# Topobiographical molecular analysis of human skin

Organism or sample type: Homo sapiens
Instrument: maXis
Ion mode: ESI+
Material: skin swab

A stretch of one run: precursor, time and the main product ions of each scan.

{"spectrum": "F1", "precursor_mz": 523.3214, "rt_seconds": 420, "mz": [177.108, 227.240, 271.261, 283.179, 315.293, 327.200, 443.334, 501.894, 509.408, 510.410], "int": [12, 8, 24, 10, 21, 22, 18, 8, 100, 12]}

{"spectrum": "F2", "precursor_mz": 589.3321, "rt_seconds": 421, "mz": [142.941, 195.063, 207.036, 237.017, 237.063, 239.152, 310.198, 386.822, 443.465, 473.293], "int": [76, 72, 79, 76, 72, 79, 93, 83, 93, 100]}

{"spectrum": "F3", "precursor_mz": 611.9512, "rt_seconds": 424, "mz": [133.089, 414.735, 531.386, 532.391, 533.394, 600.922, 601.421, 609.433, 609.943, 610.444], "int": [7, 8, 100, 58, 16, 10, 8, 40, 22, 19]}

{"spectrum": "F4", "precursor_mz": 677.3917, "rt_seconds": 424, "mz": [239.088, 283.118, 287.145, 337.105, 365.137, 557.399, 558.404, 626.920, 627.423, 675.471], "int": [34, 39, 35, 52, 100, 39, 41, 39, 38, 49]}

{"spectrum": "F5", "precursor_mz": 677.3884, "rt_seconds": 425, "mz": [125.094, 309.132, 337.103, 365.136, 366.138, 557.402, 558.412, 629.417, 633.033, 675.455], "int": [25, 34, 39, 100, 34, 97, 27, 26, 27, 33]}

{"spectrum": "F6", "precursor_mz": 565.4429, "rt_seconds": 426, "mz": [133.085, 177.113, 309.201, 429.307, 459.279, 556.898, 557.406, 557.900, 558.408, 559.382], "int": [30, 54, 28, 31, 30, 100, 41, 43, 30, 59]}

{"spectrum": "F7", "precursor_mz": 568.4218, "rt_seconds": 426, "mz": [124.080, 133.086, 177.111, 556.898, 557.400, 557.904, 565.414, 565.911, 566.416, 566.909], "int": [41, 42, 33, 54, 28, 31, 99, 100, 27, 33]}

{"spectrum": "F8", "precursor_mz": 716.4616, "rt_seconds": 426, "mz": [95.092, 125.099, 127.151, 134.090, 233.076, 291.228, 601.424, 619.440, 620.443, 636.414], "int": [9, 7, 8, 8, 12, 8, 12, 100, 40, 9]}

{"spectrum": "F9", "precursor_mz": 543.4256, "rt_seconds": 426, "mz": [124.081, 133.082, 177.115, 333.183, 496.342, 534.881, 535.390, 535.426, 535.889, 537.354], "int": [31, 44, 33, 27, 20, 100, 56, 26, 46, 21]}

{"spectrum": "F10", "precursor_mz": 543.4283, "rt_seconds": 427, "mz": [102.067, 133.085, 177.114, 492.355, 497.814, 534.884, 535.388, 535.882, 537.363, 537.861], "int": [17, 23, 23, 25, 17, 100, 46, 28, 33, 23]}

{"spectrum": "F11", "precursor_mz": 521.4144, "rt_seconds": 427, "mz": [133.084, 165.093, 221.136, 414.758, 470.354, 470.846, 512.875, 513.375, 515.352, 515.853], "int": [33, 21, 35, 44, 39, 36, 100, 55, 40, 60]}

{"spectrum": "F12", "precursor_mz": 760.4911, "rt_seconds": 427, "mz": [159.139, 249.073, 375.210, 460.562, 645.447, 660.507, 663.468, 664.472, 665.481, 685.528], "int": [6, 6, 10, 6, 14, 6, 100, 32, 6, 8]}

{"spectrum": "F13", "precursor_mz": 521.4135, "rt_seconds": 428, "mz": [133.085, 414.767, 470.352, 475.302, 512.872, 513.376, 513.876, 515.347, 515.851, 516.347], "int": [19, 14, 18, 15, 100, 54, 19, 33, 18, 13]}

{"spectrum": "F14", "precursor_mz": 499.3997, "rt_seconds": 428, "mz": [392.753, 441.328, 490.856, 491.356, 491.863, 492.871, 493.336, 493.836, 497.362, 497.436], "int": [21, 10, 100, 30, 23, 11, 39, 13, 19, 9]}

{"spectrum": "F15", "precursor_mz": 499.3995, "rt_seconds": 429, "mz": [133.086, 421.203, 439.211, 451.316, 490.859, 491.356, 491.859, 493.335, 493.835, 497.356], "int": [18, 16, 13, 26, 100, 67, 19, 42, 14, 16]}

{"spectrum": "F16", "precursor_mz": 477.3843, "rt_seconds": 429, "mz": [133.084, 362.729, 370.733, 426.311, 468.846, 469.346, 469.850, 471.323, 471.831, 472.324], "int": [10, 9, 21, 9, 100, 35, 19, 50, 32, 9]}

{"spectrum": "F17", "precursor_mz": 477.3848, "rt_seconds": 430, "mz": [133.085, 370.732, 373.718, 377.215, 468.844, 469.348, 469.843, 471.323, 471.820, 472.330], "int": [6, 9, 7, 6, 100, 34, 14, 32, 15, 7]}

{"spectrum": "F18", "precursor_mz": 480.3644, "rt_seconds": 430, "mz": [133.088, 373.215, 468.845, 469.351, 471.322, 471.824, 472.320, 477.362, 477.857, 478.353], "int": [29, 29, 55, 78, 100, 40, 33, 44, 34, 33]}

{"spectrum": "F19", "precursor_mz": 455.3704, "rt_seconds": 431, "mz": [133.086, 199.126, 348.724, 351.203, 438.829, 446.832, 447.335, 447.836, 449.311, 449.812], "int": [19, 13, 20, 15, 14, 100, 99, 23, 72, 55]}

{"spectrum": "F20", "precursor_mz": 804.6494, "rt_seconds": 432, "mz": [133.086, 177.111, 285.268, 329.305, 405.225, 447.312, 736.531, 787.579, 788.587, 789.584], "int": [33, 35, 29, 50, 27, 23, 25, 100, 34, 37]}

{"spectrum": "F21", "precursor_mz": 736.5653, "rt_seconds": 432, "mz": [159.101, 249.218, 263.106, 321.872, 369.361, 407.053, 443.310, 648.023, 681.477, 732.638], "int": [84, 76, 84, 80, 100, 76, 84, 80, 76, 88]}

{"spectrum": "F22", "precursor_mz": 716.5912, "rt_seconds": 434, "mz": [133.083, 173.154, 177.109, 231.199, 309.192, 329.309, 365.130, 373.323, 699.524, 700.526], "int": [52, 34, 20, 18, 37, 22, 22, 20, 100, 42]}

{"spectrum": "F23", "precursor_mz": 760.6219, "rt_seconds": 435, "mz": [161.119, 177.111, 221.138, 285.276, 309.192, 426.913, 529.340, 743.549, 744.549, 745.547], "int": [19, 12, 18, 23, 14, 15, 14, 100, 35, 18]}

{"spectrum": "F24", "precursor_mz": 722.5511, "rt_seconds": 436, "mz": [133.085, 298.768, 311.295, 327.173, 337.104, 374.241, 468.769, 520.181, 535.050, 720.852], "int": [84, 100, 84, 80, 80, 84, 80, 80, 88, 80]}

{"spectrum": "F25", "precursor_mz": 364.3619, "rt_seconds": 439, "mz": [105.033, 134.090, 151.094, 169.071, 173.120, 203.074, 232.075, 233.079, 250.084, 285.281], "int": [78, 32, 89, 34, 32, 42, 78, 53, 100, 29]}

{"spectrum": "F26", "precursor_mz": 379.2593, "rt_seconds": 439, "mz": [104.053, 176.061, 177.074, 178.074, 203.072, 204.080, 232.074, 233.077, 250.087, 251.090], "int": [4, 4, 7, 4, 11, 11, 28, 8, 100, 23]}

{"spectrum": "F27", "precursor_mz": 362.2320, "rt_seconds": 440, "mz": [105.035, 163.075, 164.077, 176.059, 177.070, 203.071, 204.082, 232.075, 250.087, 251.091], "int": [28, 89, 18, 38, 18, 35, 32, 53, 100, 31]}

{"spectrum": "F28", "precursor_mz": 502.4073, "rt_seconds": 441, "mz": [131.070, 141.112, 168.041, 178.893, 234.191, 256.928, 267.201, 431.117, 440.196, 500.382], "int": [54, 56, 79, 51, 54, 56, 54, 64, 56, 100]}

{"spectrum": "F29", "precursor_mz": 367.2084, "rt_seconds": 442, "mz": [140.984, 151.092, 243.101, 365.088, 365.135, 365.291], "int": [5, 6, 10, 4, 100, 5]}

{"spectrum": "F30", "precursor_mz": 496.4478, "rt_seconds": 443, "mz": [177.109, 221.137, 283.175, 283.263, 284.177, 284.260, 413.324, 414.327, 479.392, 480.400], "int": [26, 22, 40, 24, 16, 15, 88, 84, 100, 41]}

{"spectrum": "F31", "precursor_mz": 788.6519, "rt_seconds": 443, "mz": [133.088, 172.002, 173.153, 231.196, 262.175, 289.232, 312.295, 363.200, 452.778, 636.338], "int": [55, 29, 65, 100, 35, 49, 31, 35, 31, 31]}

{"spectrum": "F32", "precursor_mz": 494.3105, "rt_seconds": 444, "mz": [165.126, 239.164, 294.996, 337.180, 413.322, 414.325, 415.334, 416.737, 447.196, 451.379], "int": [6, 6, 6, 6, 100, 54, 13, 6, 7, 7]}

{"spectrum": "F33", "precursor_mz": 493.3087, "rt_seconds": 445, "mz": [156.979, 220.222, 283.260, 334.186, 348.199, 391.342, 393.346, 396.184, 413.323, 414.324], "int": [9, 8, 15, 8, 10, 10, 8, 9, 100, 43]}

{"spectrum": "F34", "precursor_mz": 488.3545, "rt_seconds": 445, "mz": [133.104, 172.004, 189.064, 195.122, 295.238, 325.140, 391.341, 392.346, 408.361, 445.161], "int": [10, 9, 12, 10, 10, 9, 100, 22, 13, 10]}

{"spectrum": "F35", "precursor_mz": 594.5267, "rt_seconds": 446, "mz": [145.122, 146.125, 217.179, 218.182, 289.236, 300.064, 309.286, 361.304, 513.248, 577.471], "int": [100, 14, 10, 10, 15, 8, 10, 9, 12, 18]}

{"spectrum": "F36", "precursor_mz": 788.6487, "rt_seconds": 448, "mz": [115.075, 117.090, 163.114, 173.155, 231.193, 231.240, 289.239, 290.248, 365.303, 771.581], "int": [30, 41, 30, 81, 100, 30, 55, 33, 30, 32]}

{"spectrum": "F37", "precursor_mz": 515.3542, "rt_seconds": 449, "mz": [133.087, 177.114, 239.148, 285.277, 329.306, 371.260, 435.368, 436.372, 513.357, 515.361], "int": [20, 11, 20, 26, 10, 9, 100, 30, 17, 27]}

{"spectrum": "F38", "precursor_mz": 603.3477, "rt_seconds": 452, "mz": [177.092, 193.052, 209.142, 365.144, 392.282, 393.202, 520.181, 523.174, 523.356, 524.451], "int": [60, 62, 55, 64, 55, 52, 52, 60, 69, 100]}

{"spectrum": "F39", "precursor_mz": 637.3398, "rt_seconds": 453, "mz": [113.091, 133.086, 147.113, 157.119, 168.108, 227.038, 244.156, 337.019, 581.249, 583.257], "int": [31, 29, 33, 26, 27, 25, 33, 87, 100, 33]}

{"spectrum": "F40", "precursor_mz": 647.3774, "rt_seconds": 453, "mz": [107.082, 131.011, 193.962, 195.058, 221.081, 279.231, 337.099, 442.803, 527.391, 528.399], "int": [30, 30, 31, 27, 39, 28, 44, 32, 100, 48]}

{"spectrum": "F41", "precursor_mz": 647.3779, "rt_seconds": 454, "mz": [104.994, 133.088, 142.936, 337.103, 483.359, 527.390, 528.392, 545.403, 568.466, 645.320], "int": [33, 28, 42, 32, 45, 100, 64, 35, 41, 38]}

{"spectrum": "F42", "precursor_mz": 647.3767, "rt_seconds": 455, "mz": [135.121, 177.113, 283.108, 337.098, 347.259, 483.361, 524.352, 527.392, 528.396, 567.447], "int": [21, 28, 22, 21, 27, 23, 22, 100, 33, 29]}

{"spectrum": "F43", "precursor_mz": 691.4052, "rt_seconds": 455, "mz": [239.090, 314.308, 410.305, 571.419, 572.419, 589.418, 611.462, 680.972, 687.548, 689.490], "int": [22, 19, 19, 100, 29, 20, 19, 17, 19, 22]}

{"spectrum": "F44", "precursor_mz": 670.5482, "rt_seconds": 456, "mz": [230.153, 232.130, 283.263, 289.179, 545.400, 589.429, 590.433, 591.435, 658.980, 667.484], "int": [10, 15, 18, 11, 16, 100, 37, 17, 15, 11]}

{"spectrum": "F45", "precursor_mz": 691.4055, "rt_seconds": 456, "mz": [142.938, 283.106, 309.127, 353.147, 435.313, 571.418, 572.422, 587.406, 589.425, 689.499], "int": [20, 12, 12, 14, 12, 100, 29, 20, 12, 17]}

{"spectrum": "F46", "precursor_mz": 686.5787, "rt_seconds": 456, "mz": [133.088, 154.032, 300.299, 571.420, 589.428, 590.434, 591.438, 605.394, 617.068, 669.516], "int": [12, 8, 10, 22, 100, 22, 10, 19, 8, 20]}

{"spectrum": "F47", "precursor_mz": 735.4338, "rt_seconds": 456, "mz": [133.085, 142.939, 259.209, 615.448, 616.453, 617.448, 618.446, 634.467, 635.463, 655.493], "int": [15, 12, 12, 100, 32, 17, 14, 15, 20, 13]}

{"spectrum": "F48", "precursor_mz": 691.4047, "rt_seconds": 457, "mz": [133.086, 265.102, 337.103, 543.389, 571.416, 572.419, 589.436, 591.437, 611.480, 612.469], "int": [25, 22, 21, 29, 100, 51, 22, 28, 36, 43]}

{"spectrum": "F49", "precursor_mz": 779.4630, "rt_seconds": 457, "mz": [283.112, 327.136, 656.531, 659.470, 660.470, 661.461, 677.484, 678.488, 679.483, 699.532], "int": [18, 21, 21, 100, 58, 17, 18, 36, 27, 29]}

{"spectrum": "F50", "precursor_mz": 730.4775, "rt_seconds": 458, "mz": [133.090, 391.280, 615.441, 633.455, 634.461, 635.458, 649.424, 655.493, 718.248, 726.420], "int": [5, 5, 18, 100, 27, 20, 4, 7, 5, 6]}

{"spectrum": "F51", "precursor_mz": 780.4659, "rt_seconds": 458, "mz": [309.281, 571.407, 659.468, 660.470, 661.475, 678.470, 679.482, 681.487, 692.365, 699.515], "int": [22, 18, 100, 60, 23, 23, 18, 20, 24, 22]}

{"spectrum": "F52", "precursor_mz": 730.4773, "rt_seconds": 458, "mz": [492.376, 615.441, 628.504, 633.457, 634.457, 635.461, 649.427, 650.438, 726.442, 727.431], "int": [3, 9, 3, 100, 34, 6, 4, 4, 3, 3]}

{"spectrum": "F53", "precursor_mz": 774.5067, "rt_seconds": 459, "mz": [123.072, 507.337, 659.470, 672.562, 673.533, 674.534, 677.481, 678.483, 679.489, 758.449], "int": [2, 2, 6, 3, 7, 3, 100, 40, 8, 3]}

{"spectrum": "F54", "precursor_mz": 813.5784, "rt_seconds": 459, "mz": [132.076, 133.087, 184.994, 215.091, 220.148, 716.553, 717.552, 718.562, 721.506, 722.523], "int": [9, 15, 9, 8, 11, 71, 50, 15, 100, 10]}

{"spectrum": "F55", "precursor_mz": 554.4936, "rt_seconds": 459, "mz": [125.137, 133.086, 135.102, 177.111, 299.293, 327.203, 343.320, 537.438, 538.439, 539.458], "int": [8, 18, 8, 31, 15, 25, 11, 100, 46, 9]}

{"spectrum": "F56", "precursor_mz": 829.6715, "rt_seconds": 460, "mz": [115.112, 117.090, 173.153, 174.160, 214.157, 231.196, 233.172, 347.283, 465.334, 826.460], "int": [33, 27, 100, 17, 12, 51, 13, 26, 12, 13]}

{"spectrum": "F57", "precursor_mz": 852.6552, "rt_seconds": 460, "mz": [173.159, 228.885, 231.193, 237.087, 259.167, 747.952, 760.590, 832.632, 848.661, 849.663], "int": [54, 26, 24, 26, 24, 24, 60, 30, 100, 91]}

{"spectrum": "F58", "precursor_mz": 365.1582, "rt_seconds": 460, "mz": [243.101], "int": [100]}

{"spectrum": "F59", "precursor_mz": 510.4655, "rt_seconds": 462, "mz": [133.083, 177.111, 178.118, 283.174, 299.294, 343.319, 441.226, 493.409, 494.410, 495.426], "int": [12, 15, 9, 28, 13, 8, 11, 100, 35, 10]}

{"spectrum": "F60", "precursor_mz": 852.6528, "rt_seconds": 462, "mz": [339.288, 340.293, 341.318, 419.243, 441.226, 442.225, 475.196, 848.655, 849.642, 849.697], "int": [54, 51, 34, 46, 100, 40, 37, 77, 40, 38]}

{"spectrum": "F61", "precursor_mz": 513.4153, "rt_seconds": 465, "mz": [102.065, 124.082, 311.860, 493.422, 504.875, 505.369, 505.878, 507.354, 507.431, 507.794], "int": [17, 15, 16, 15, 94, 100, 23, 44, 15, 15]}

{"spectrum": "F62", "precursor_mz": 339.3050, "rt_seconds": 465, "mz": [107.970, 141.117, 170.932, 261.875, 293.035, 323.243, 337.103], "int": [5, 4, 8, 5, 5, 6, 100]}

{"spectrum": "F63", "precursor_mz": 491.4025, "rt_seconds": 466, "mz": [124.078, 133.086, 265.164, 370.734, 475.348, 482.860, 483.363, 483.866, 485.338, 485.840], "int": [12, 21, 16, 15, 17, 85, 100, 36, 51, 21]}

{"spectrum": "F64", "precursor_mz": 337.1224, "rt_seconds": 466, "mz": [224.074, 239.235], "int": [100, 90]}

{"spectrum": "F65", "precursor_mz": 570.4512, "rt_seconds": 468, "mz": [124.081, 133.087, 271.260, 379.277, 561.905, 562.411, 562.920, 564.387, 564.891, 568.445], "int": [33, 58, 32, 34, 49, 75, 74, 53, 38, 100]}

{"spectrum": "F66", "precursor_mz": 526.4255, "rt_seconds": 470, "mz": [133.079, 477.208, 509.389, 517.881, 518.388, 518.885, 520.358, 523.361, 524.361, 524.419], "int": [16, 19, 17, 100, 79, 42, 31, 32, 38, 48]}

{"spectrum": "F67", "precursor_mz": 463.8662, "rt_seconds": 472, "mz": [115.112, 173.151, 174.155, 214.154, 243.177, 330.238, 383.312, 384.315, 455.322, 455.829], "int": [12, 45, 13, 13, 13, 12, 100, 28, 47, 18]}

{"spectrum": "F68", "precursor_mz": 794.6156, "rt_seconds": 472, "mz": [177.113, 193.162, 224.169, 279.707, 485.242, 485.271, 706.379, 740.066, 790.608, 791.626], "int": [51, 45, 45, 55, 88, 90, 47, 45, 100, 45]}

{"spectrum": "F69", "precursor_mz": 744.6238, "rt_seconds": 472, "mz": [111.121, 125.092, 173.152, 185.132, 231.201, 233.173, 442.259, 727.558, 728.558, 729.558], "int": [18, 17, 44, 18, 24, 25, 19, 100, 49, 22]}

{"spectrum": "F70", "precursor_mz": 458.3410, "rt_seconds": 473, "mz": [115.113, 117.088, 133.085, 151.096, 173.156, 175.131, 233.177, 361.331, 362.335, 378.354], "int": [4, 4, 6, 36, 8, 4, 5, 100, 27, 5]}

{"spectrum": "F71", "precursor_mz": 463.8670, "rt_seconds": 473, "mz": [173.153, 214.156, 243.174, 328.263, 383.314, 384.318, 452.848, 453.350, 455.328, 455.834], "int": [22, 20, 9, 6, 100, 24, 11, 6, 28, 21]}

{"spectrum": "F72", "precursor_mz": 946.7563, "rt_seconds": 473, "mz": [109.104, 131.072, 133.085, 196.097, 321.091, 397.254, 485.254, 486.258, 501.226, 912.299], "int": [39, 44, 31, 31, 40, 34, 100, 45, 74, 35]}

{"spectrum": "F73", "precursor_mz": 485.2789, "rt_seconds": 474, "mz": [142.938, 405.358, 406.381, 473.854, 476.329, 476.832, 477.337, 482.367, 482.871, 483.370], "int": [47, 45, 43, 99, 100, 52, 49, 43, 82, 39]}

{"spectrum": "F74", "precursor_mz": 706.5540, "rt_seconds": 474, "mz": [232.124, 326.910, 365.136, 367.140, 382.758, 383.264, 485.241, 660.456, 702.563, 704.577], "int": [33, 33, 100, 38, 38, 33, 35, 35, 68, 49]}

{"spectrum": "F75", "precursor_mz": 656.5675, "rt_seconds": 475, "mz": [133.084, 177.112, 221.135, 265.166, 313.308, 415.250, 486.243, 639.505, 640.506, 641.518], "int": [13, 12, 10, 9, 14, 19, 10, 100, 31, 15]}

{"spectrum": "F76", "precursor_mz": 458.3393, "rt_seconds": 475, "mz": [117.095, 133.086, 151.092, 173.152, 231.197, 318.198, 361.331, 362.336, 378.352, 456.360], "int": [8, 8, 9, 11, 10, 13, 100, 23, 11, 8]}

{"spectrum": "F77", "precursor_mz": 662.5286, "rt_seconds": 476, "mz": [137.134, 145.122, 203.127, 217.178, 268.262, 284.207, 289.233, 642.511, 649.514, 659.542], "int": [30, 100, 26, 40, 31, 24, 62, 48, 34, 36]}

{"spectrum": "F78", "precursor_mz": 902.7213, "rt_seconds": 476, "mz": [115.109, 133.094, 142.940, 173.151, 231.195, 249.214, 253.178, 485.245, 751.942, 887.661], "int": [82, 68, 66, 91, 52, 52, 61, 73, 55, 100]}

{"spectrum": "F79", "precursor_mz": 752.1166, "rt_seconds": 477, "mz": [160.925, 173.155, 231.195, 233.188, 251.177, 365.128, 487.321, 737.500, 743.564, 749.417], "int": [45, 45, 100, 53, 42, 45, 51, 56, 42, 45]}

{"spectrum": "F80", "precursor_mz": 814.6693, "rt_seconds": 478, "mz": [133.084, 162.125, 265.159, 288.020, 353.218, 359.214, 398.248, 797.596, 798.598, 799.601], "int": [40, 24, 30, 24, 33, 25, 28, 100, 30, 36]}

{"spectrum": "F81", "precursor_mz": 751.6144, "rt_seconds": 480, "mz": [115.110, 117.087, 173.152, 327.760, 387.278, 444.365, 529.280, 748.512, 749.407, 749.496], "int": [42, 84, 64, 45, 45, 47, 100, 44, 47, 49]}

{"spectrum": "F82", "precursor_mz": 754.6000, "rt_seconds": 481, "mz": [117.094, 173.152, 311.217, 429.284, 485.277, 751.448, 751.572, 752.074, 752.581, 753.079], "int": [15, 18, 9, 8, 8, 9, 100, 64, 46, 30]}

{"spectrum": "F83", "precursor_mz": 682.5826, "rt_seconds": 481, "mz": [177.116, 221.137, 337.103, 339.331, 365.134, 366.137, 415.256, 529.291, 665.521, 666.527], "int": [32, 32, 58, 43, 29, 42, 56, 34, 100, 81]}

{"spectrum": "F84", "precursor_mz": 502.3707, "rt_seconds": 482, "mz": [115.115, 173.154, 195.123, 196.123, 299.293, 316.158, 405.357, 406.362, 407.365, 422.388], "int": [7, 6, 25, 9, 9, 7, 100, 19, 9, 10]}

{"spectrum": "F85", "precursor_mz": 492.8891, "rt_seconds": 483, "mz": [115.112, 173.153, 243.177, 272.194, 272.698, 481.872, 482.373, 484.351, 484.852, 490.385], "int": [35, 100, 43, 29, 30, 96, 97, 67, 56, 57]}

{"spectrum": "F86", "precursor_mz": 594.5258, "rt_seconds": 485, "mz": [177.110, 283.168, 327.202, 328.212, 339.322, 383.350, 471.358, 577.467, 578.469, 579.479], "int": [20, 15, 26, 17, 16, 22, 43, 100, 25, 29]}

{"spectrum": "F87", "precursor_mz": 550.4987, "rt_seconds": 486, "mz": [133.086, 177.110, 221.144, 450.392, 451.392, 467.409, 471.364, 472.368, 533.439, 534.439], "int": [10, 16, 8, 15, 17, 18, 100, 36, 43, 27]}

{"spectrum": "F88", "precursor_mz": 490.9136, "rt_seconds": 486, "mz": [115.111, 117.091, 173.153, 214.156, 243.175, 481.871, 482.372, 482.874, 484.348, 484.850], "int": [25, 15, 30, 15, 21, 100, 52, 18, 48, 32]}

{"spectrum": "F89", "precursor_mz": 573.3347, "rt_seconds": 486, "mz": [182.093, 184.886, 195.063, 283.168, 307.256, 364.778, 449.311, 469.353, 494.440, 495.446], "int": [57, 61, 88, 55, 55, 43, 45, 49, 100, 63]}

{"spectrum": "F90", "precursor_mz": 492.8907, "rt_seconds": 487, "mz": [173.154, 214.155, 231.195, 272.194, 481.872, 482.374, 484.350, 484.850, 485.353, 490.382], "int": [79, 37, 35, 38, 80, 62, 100, 65, 32, 35]}

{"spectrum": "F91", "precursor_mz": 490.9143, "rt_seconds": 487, "mz": [173.152, 214.154, 231.195, 269.722, 481.871, 482.373, 482.872, 484.349, 484.849, 485.352], "int": [29, 16, 18, 15, 100, 42, 18, 59, 19, 17]}

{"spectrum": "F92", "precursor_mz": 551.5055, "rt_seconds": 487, "mz": [133.086, 223.164, 283.174, 339.324, 451.394, 471.365, 472.370, 473.381, 533.443, 534.438], "int": [16, 7, 10, 8, 7, 100, 32, 8, 20, 17]}

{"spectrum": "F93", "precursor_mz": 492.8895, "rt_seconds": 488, "mz": [115.110, 173.153, 231.194, 272.198, 481.871, 482.373, 482.870, 484.348, 484.850, 490.384], "int": [46, 85, 35, 26, 79, 58, 29, 100, 63, 45]}

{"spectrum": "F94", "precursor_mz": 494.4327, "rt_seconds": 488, "mz": [115.112, 117.092, 173.154, 186.123, 214.154, 231.194, 239.147, 243.174, 369.265, 449.381], "int": [70, 43, 92, 29, 100, 58, 48, 28, 27, 78]}

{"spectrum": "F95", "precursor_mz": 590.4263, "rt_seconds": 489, "mz": [177.105, 211.243, 233.960, 270.991, 493.408, 494.416, 510.437, 511.436, 512.451, 515.394], "int": [9, 7, 7, 8, 78, 13, 100, 23, 9, 11]}

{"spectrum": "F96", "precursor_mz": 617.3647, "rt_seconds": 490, "mz": [142.940, 149.119, 195.074, 239.080, 406.288, 493.346, 513.368, 538.468, 539.470, 564.901], "int": [22, 20, 22, 32, 23, 21, 22, 100, 62, 20]}

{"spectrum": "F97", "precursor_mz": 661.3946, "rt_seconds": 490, "mz": [142.933, 239.092, 331.166, 497.388, 538.475, 541.404, 542.409, 581.883, 582.489, 658.509], "int": [57, 55, 47, 60, 60, 52, 100, 43, 50, 45]}

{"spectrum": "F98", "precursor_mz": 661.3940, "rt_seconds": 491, "mz": [239.092, 269.716, 309.131, 336.268, 538.467, 541.408, 542.415, 608.434, 617.438, 659.481], "int": [30, 20, 25, 21, 34, 100, 39, 34, 30, 25]}

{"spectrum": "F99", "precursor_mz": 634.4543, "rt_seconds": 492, "mz": [343.319, 537.435, 538.438, 539.436, 554.464, 555.465, 556.466, 559.421, 585.872, 631.438], "int": [7, 28, 9, 8, 100, 50, 9, 8, 5, 6]}

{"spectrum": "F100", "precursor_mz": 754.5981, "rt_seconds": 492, "mz": [117.089, 173.155, 231.193, 272.203, 659.357, 751.396, 751.575, 752.074, 752.571, 753.078], "int": [14, 13, 15, 8, 9, 9, 75, 100, 29, 33]}

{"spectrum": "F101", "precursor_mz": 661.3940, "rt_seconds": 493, "mz": [195.059, 239.088, 265.103, 493.361, 541.407, 542.414, 581.388, 582.494, 583.498, 616.442], "int": [28, 51, 25, 26, 100, 35, 34, 64, 29, 30]}

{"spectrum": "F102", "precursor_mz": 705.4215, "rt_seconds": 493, "mz": [142.938, 239.088, 278.255, 331.169, 365.139, 582.491, 585.433, 586.435, 587.431, 626.518], "int": [13, 17, 14, 13, 24, 17, 100, 29, 17, 17]}

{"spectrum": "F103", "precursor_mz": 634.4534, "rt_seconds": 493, "mz": [149.097, 327.221, 361.290, 537.437, 538.440, 554.463, 555.463, 556.470, 559.419, 586.429], "int": [8, 8, 8, 35, 14, 100, 43, 10, 19, 17]}

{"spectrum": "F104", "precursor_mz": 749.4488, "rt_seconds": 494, "mz": [173.153, 231.196, 269.719, 298.741, 371.247, 629.458, 630.459, 648.471, 649.479, 743.566], "int": [57, 27, 43, 29, 25, 100, 89, 30, 26, 27]}

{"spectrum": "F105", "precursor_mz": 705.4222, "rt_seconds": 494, "mz": [239.089, 327.140, 365.131, 541.408, 582.485, 585.433, 586.441, 603.446, 604.450, 625.479], "int": [13, 12, 38, 21, 17, 100, 29, 15, 16, 22]}

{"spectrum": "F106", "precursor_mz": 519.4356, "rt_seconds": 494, "mz": [117.091, 173.154, 214.150, 243.173, 289.235, 510.892, 511.394, 511.892, 513.364, 513.872], "int": [19, 24, 16, 14, 17, 100, 42, 51, 50, 30]}

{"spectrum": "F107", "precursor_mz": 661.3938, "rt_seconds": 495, "mz": [131.006, 265.100, 283.119, 283.158, 296.055, 541.405, 542.423, 581.455, 582.480, 657.806], "int": [29, 44, 34, 29, 28, 100, 46, 81, 41, 28]}

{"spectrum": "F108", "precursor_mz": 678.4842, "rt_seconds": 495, "mz": [337.106, 365.138, 451.066, 581.456, 582.460, 583.459, 598.488, 599.493, 600.496, 603.446], "int": [11, 24, 7, 21, 7, 9, 100, 50, 14, 30]}

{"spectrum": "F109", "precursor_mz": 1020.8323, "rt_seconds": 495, "mz": [115.107, 117.089, 174.154, 175.134, 231.158, 371.181, 413.262, 705.370, 928.619, 1004.763], "int": [98, 50, 50, 50, 46, 46, 46, 100, 46, 56]}

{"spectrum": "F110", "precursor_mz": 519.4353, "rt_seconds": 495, "mz": [115.112, 117.093, 173.154, 231.193, 269.717, 510.891, 511.396, 511.894, 513.371, 513.872], "int": [12, 13, 23, 15, 13, 100, 49, 20, 37, 15]}

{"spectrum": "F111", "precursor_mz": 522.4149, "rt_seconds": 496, "mz": [115.110, 173.153, 510.889, 511.393, 511.897, 513.370, 513.873, 519.406, 519.907, 520.408], "int": [28, 34, 61, 100, 29, 73, 38, 48, 54, 26]}

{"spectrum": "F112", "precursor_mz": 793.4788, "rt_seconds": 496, "mz": [670.541, 673.488, 674.486, 675.495, 691.502, 692.504, 693.505, 705.380, 706.367, 791.579], "int": [25, 100, 34, 28, 24, 16, 24, 28, 19, 43]}

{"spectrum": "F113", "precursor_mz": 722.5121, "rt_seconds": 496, "mz": [153.093, 244.839, 297.072, 602.442, 625.483, 627.511, 642.515, 643.514, 644.527, 647.467], "int": [10, 14, 10, 10, 10, 13, 100, 46, 11, 10]}

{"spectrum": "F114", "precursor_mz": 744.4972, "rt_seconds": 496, "mz": [173.151, 231.190, 233.174, 269.717, 270.219, 629.459, 647.470, 648.473, 649.467, 663.449], "int": [12, 6, 7, 8, 8, 23, 100, 49, 19, 8]}

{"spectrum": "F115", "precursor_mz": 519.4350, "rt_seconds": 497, "mz": [115.112, 117.090, 173.153, 231.195, 269.718, 510.892, 511.395, 511.895, 513.372, 513.872], "int": [19, 19, 40, 16, 20, 100, 48, 20, 34, 21]}

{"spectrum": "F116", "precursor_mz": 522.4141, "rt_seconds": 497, "mz": [115.112, 173.154, 214.154, 510.892, 511.395, 511.894, 513.370, 513.871, 519.404, 519.908], "int": [29, 44, 25, 100, 84, 28, 64, 47, 68, 55]}

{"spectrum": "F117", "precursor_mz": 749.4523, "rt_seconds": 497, "mz": [115.109, 233.169, 269.720, 287.147, 629.460, 630.463, 631.463, 648.479, 669.448, 669.509], "int": [30, 17, 30, 26, 100, 54, 17, 17, 21, 30]}

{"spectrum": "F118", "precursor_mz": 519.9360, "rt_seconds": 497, "mz": [115.111, 117.091, 173.153, 231.194, 269.720, 510.892, 511.394, 511.897, 513.370, 513.872], "int": [19, 11, 39, 15, 11, 100, 70, 21, 38, 18]}
